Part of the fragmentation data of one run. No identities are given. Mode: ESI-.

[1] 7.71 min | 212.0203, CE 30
strong (>30%): 141.000 146.097 148.112
medium (5-30%): 92.049 134.027 136.043 156.011

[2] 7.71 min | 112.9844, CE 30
strong (>30%): 78.652 89.537

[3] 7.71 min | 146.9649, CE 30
strong (>30%): 73.763

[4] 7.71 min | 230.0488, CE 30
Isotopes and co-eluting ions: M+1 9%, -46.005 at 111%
strong (>30%): 184.043 217.563
medium (5-30%): 84.806 86.515 86.521 144.733 154.062 159.512

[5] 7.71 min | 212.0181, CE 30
strong (>30%): 146.096 148.112
medium (5-30%): 92.049 134.027 136.043 141.000 156.012

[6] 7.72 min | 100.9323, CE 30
strong (>30%): 100.932
weak (<5%): 79.955

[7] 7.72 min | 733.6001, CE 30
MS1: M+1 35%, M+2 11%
strong (>30%): 213.951 213.976
medium (5-30%): 70.108 106.420 223.671

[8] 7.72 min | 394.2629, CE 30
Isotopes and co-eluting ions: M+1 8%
strong (>30%): 162.076 166.809 166.828 270.243 304.244

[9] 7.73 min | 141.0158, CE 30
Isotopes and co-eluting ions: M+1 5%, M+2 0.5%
strong (>30%): 70.183 109.823 111.134 120.994 121.348 141.020

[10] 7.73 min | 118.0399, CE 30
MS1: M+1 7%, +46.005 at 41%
strong (>30%): 91.029 118.039

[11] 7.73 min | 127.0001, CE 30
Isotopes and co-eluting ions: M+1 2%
strong (>30%): 74.309 96.180 99.140

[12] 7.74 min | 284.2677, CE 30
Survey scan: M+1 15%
strong (>30%): 284.268
weak (<5%): 71.066

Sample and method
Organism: Homo sapiens
Instrument: Thermo Q Exactive HF hybrid Orbitrap
Preparation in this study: Cells extracted with methanol/MTBE; reversed-phase CSH C18 UHPLC with Q Exactive HF Orbitrap, positive and negative ESI; MS-DIAL processing.
Time: 12 days
Mass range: lowmz
Material: iPSC-derived cardiomyocytes
Genotype: HADHA mutant
Treatment: fatty acid supplementation
Method: reversed phase C18, negative mode
Study: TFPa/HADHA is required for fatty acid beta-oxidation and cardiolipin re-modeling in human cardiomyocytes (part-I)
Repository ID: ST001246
